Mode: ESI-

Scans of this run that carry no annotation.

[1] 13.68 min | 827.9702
89.0241 34% / 101.0241 28% / 113.0241 27% / 119.0347 29% / 131.0347 9% / 143.0347 18% / 161.0451 10% / 179.0559 20% / 280.2647 8% / 337.3484 8%
383.3541 17% / 384.3573 12% / 408.3859 8% / 646.6171 83% / 647.6210 100% / 647.7254 6% / 648.6249 64% / 649.6293 16% / 664.6273 16% / 665.6307 29%
666.6352 11% / 827.9714 7%

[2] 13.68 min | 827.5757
89.0241 39% / 101.0241 32% / 113.0241 33% / 119.0347 36% / 131.0348 10% / 143.0348 23% / 161.0453 12% / 179.0560 26% / 280.2651 11% / 337.3484 11%
383.3540 27% / 384.3575 10% / 408.3858 11% / 646.6182 100% / 646.6593 8% / 646.7226 7% / 647.6211 91% / 648.6251 57% / 649.6300 15% / 664.6276 35%
665.6311 28% / 666.6348 9%

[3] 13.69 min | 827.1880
89.0241 40% / 101.0242 32% / 113.0242 33% / 119.0347 35% / 131.0347 11% / 143.0347 24% / 161.0452 13% / 179.0560 28% / 280.2649 12% / 337.3481 12%
383.3539 31% / 384.3576 10% / 408.3861 14% / 646.6193 100% / 646.6583 18% / 646.7750 13% / 647.6213 82% / 648.6263 56% / 649.6311 17% / 664.6278 39%
665.6308 24% / 666.6367 10%

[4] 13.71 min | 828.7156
89.0240 30% / 101.0240 24% / 113.0240 26% / 119.0346 24% / 131.0346 8% / 143.0347 17% / 161.0453 10% / 179.0561 18% / 280.2651 5% / 311.2959 13%
337.3482 6% / 383.3541 13% / 384.3572 10% / 477.3445 7% / 646.6163 28% / 647.6205 100% / 648.6275 96% / 649.6334 45% / 650.6376 10% / 665.6307 21%
666.6380 20% / 667.6441 7%

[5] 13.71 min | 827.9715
89.0240 41% / 101.0241 33% / 113.0241 32% / 119.0347 34% / 131.0348 10% / 143.0348 22% / 161.0455 12% / 179.0559 24% / 280.2649 8% / 311.2959 9%
337.3485 10% / 383.3542 20% / 384.3574 12% / 408.3853 9% / 646.6172 82% / 647.6209 100% / 648.6282 85% / 649.6337 41% / 650.6377 8% / 664.6282 16%
665.6314 28% / 666.6397 19%

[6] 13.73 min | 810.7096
71.0133 4% / 89.0239 44% / 101.0240 45% / 113.0240 45% / 119.0346 38% / 125.0238 3% / 131.0346 12% / 143.0347 26% / 149.0453 5% / 161.0452 20%
179.0558 24% / 367.3587 25% / 368.3624 7% / 392.3907 5% / 460.3295 5% / 630.6215 5% / 632.6018 4% / 634.6158 4% / 648.6321 100% / 649.6354 58%
650.6403 17% / 651.6457 3%

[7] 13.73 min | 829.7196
89.0239 21% / 101.0240 20% / 113.0241 22% / 119.0345 18% / 131.0346 6% / 143.0347 13% / 161.0453 6% / 179.0558 13% / 311.2961 38% / 312.2993 7%
337.3483 5% / 383.3543 9% / 384.3574 5% / 477.3445 19% / 478.3476 5% / 646.6167 5% / 647.6199 14% / 648.6295 100% / 649.6346 73% / 650.6388 20%
666.6399 18% / 667.6445 13%

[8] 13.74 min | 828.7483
89.0239 33% / 101.0240 27% / 113.0240 26% / 119.0347 27% / 131.0347 9% / 143.0346 18% / 161.0452 9% / 179.0559 17% / 311.2960 27% / 337.3483 7%
383.3541 12% / 384.3574 8% / 477.3439 15% / 646.6169 18% / 647.6202 79% / 648.6297 100% / 649.6348 59% / 650.6379 14% / 665.6308 14% / 666.6403 24%
667.6452 10% / 828.7374 48%

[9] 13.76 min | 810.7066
71.0134 5% / 87.0080 3% / 89.0240 51% / 101.0240 52% / 113.0240 52% / 119.0347 42% / 125.0242 5% / 131.0347 15% / 143.0346 33% / 149.0452 6%
161.0452 25% / 179.0557 30% / 367.3588 30% / 368.3616 8% / 392.3905 5% / 460.3294 5% / 630.6220 5% / 632.6018 4% / 648.6323 100% / 649.6355 57%
650.6446 37% / 651.6495 11%

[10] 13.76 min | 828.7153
89.0239 32% / 101.0240 27% / 113.0241 27% / 119.0345 28% / 131.0346 8% / 143.0346 18% / 161.0452 10% / 179.0558 20% / 282.2805 4% / 311.2958 32%
337.3483 8% / 383.3542 12% / 384.3578 8% / 477.3445 16% / 646.6161 16% / 647.6202 75% / 648.6303 100% / 649.6347 62% / 650.6383 16% / 665.6303 11%
666.6414 25% / 667.6452 11%

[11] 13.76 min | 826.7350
89.0240 42% / 101.0242 34% / 113.0242 37% / 119.0347 39% / 131.0347 12% / 143.0347 26% / 161.0453 14% / 179.0560 30% / 280.2650 8% / 337.3483 10%
383.3541 29% / 384.3575 8% / 408.3853 10% / 646.6179 100% / 647.6209 79% / 648.6309 81% / 649.6351 46% / 664.6276 31% / 665.6309 17% / 666.6415 20%
667.6457 8% / 826.7261 51%

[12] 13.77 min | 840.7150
89.0240 13% / 101.0239 12% / 113.0241 12% / 119.0345 10% / 131.0347 3% / 143.0345 8% / 149.0453 2% / 161.0454 4% / 179.0560 9% / 280.2647 2%
351.3641 2% / 397.3696 7% / 398.3723 3% / 422.4005 3% / 660.6329 76% / 661.6359 53% / 662.6387 15% / 663.6409 2% / 678.6433 13% / 679.6461 7%
680.6492 2% / 840.7028 100%
